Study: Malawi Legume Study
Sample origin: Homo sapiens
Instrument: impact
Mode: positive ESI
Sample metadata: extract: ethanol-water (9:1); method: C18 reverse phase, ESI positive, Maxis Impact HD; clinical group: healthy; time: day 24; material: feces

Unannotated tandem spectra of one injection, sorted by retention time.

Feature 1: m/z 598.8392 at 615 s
{"ions": [[596.5975, 7], [596.2537, 7], [560.9803, 8], [557.0158, 7], [539.0000, 9], [532.9291, 6], [530.8465, 11], [516.9568, 10], [490.9915, 7], [467.3129, 11], [466.0853, 8], [462.8698, 8], [430.9110, 15], [408.9332, 6], [396.9805, 7], [362.9261, 57], [329.2336, 6], [294.9413, 15], [284.8143, 11], [273.9395, 7], [264.9840, 7], [263.9586, 11], [261.0984, 7], [259.0339, 8], [239.9755, 8], [229.0417, 7], [226.9518, 100], [224.8798, 9], [200.9521, 10], [191.0307, 6], [189.0525, 7], [158.9661, 37], [158.9444, 8], [147.0011, 7], [132.9894, 7], [90.9783, 50]]}

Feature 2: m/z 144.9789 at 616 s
{"ions": [[144.9818, 32], [131.9629, 12], [121.9660, 100]]}

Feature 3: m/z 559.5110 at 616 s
{"ions": [[559.5170, 100], [557.3740, 6], [557.0106, 9], [556.3361, 7], [549.8188, 8], [515.3160, 9], [476.4485, 7], [430.9361, 8], [388.8829, 7], [388.0387, 7], [358.9513, 7], [352.8987, 28], [338.9354, 6], [326.8669, 6], [323.0486, 7], [307.0184, 7], [305.9170, 6], [302.8306, 7], [300.9025, 6], [290.9638, 8], [285.9408, 7], [285.0058, 6], [252.9688, 8], [252.8792, 7], [239.1308, 6], [226.9569, 31], [219.0017, 6], [218.9218, 12], [216.9205, 21], [216.8991, 9], [158.9641, 34], [150.9412, 6], [122.9833, 8], [101.0592, 8], [90.9775, 15], [80.9540, 8]]}

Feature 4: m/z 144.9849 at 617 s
{"ions": [[144.9822, 37], [131.9631, 11], [123.9620, 4], [121.9662, 100]]}

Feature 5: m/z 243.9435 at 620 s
{"ions": [[242.2823, 100], [241.9490, 4], [217.1324, 6], [203.1053, 4], [175.9597, 4], [173.0892, 11], [107.9675, 7], [94.0617, 5], [90.9772, 4]]}

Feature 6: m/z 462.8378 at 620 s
{"ions": [[461.1871, 6], [398.0062, 4], [397.0031, 4], [368.9250, 6], [240.9701, 8], [227.9519, 5], [226.9503, 100], [197.0583, 6], [178.0876, 4], [158.9643, 64], [158.9301, 8], [120.9845, 5], [109.9961, 4], [99.0825, 5], [90.9772, 61], [88.9806, 4]]}

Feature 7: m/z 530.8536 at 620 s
{"ions": [[362.9230, 5], [326.9289, 4], [294.9464, 4], [228.9568, 5], [226.9508, 100], [226.9087, 7], [158.9641, 34], [90.9768, 19]]}

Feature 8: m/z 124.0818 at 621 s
{"ions": [[108.0530, 30], [106.0561, 27], [83.0596, 100]]}

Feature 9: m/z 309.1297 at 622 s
{"ions": [[309.1295, 100], [307.1273, 4], [195.9707, 4], [175.0345, 6], [118.0301, 8], [107.9584, 6], [90.9768, 11]]}

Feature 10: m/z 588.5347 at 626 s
{"ions": [[588.5413, 100], [585.0402, 6], [554.3761, 5], [545.0245, 9], [502.9867, 9], [455.2599, 6], [451.1653, 6], [451.0004, 8], [420.9300, 12], [418.9435, 5], [366.9503, 9], [352.8954, 5], [336.9200, 7], [325.9001, 4], [293.0754, 5], [284.9556, 5], [256.9777, 9], [237.0791, 8], [226.9528, 17], [216.9427, 7], [216.9216, 15], [205.0850, 5], [200.9471, 4], [190.9624, 5], [187.0741, 7], [184.9813, 5], [81.0313, 6]]}

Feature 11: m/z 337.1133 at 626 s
{"ions": [[335.1440, 97], [321.3135, 85], [296.9787, 64], [292.0605, 62], [271.1180, 49], [269.0766, 51], [268.9795, 44], [266.9085, 46], [209.0694, 69], [202.9660, 49], [200.9507, 67], [190.1388, 46], [135.0037, 100], [132.9851, 100], [90.9767, 56], [85.1024, 56]]}

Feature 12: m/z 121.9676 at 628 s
{"ions": [[121.9661, 100], [105.0653, 7]]}

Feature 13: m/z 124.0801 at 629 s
{"ions": [[84.0783, 42], [84.0553, 66], [83.0623, 100]]}

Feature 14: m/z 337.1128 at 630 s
{"ions": [[335.3103, 50], [335.2155, 100], [335.0882, 50], [326.9493, 72], [320.1484, 69], [226.0138, 50], [209.0823, 56], [204.0637, 72], [200.9523, 50], [200.9190, 72], [196.9672, 69], [158.9596, 59]]}

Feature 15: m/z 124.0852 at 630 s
{"ions": [[124.0873, 100], [108.0827, 1], [83.0480, 1], [82.0510, 1]]}

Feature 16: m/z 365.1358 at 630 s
{"ions": [[339.1793, 5], [298.9710, 5], [294.9394, 8], [248.1322, 4], [229.0656, 5], [228.9524, 6], [227.9514, 10], [226.9503, 80], [226.8618, 5], [223.0317, 5], [191.0186, 4], [158.9640, 67], [91.9793, 11], [90.9769, 100]]}
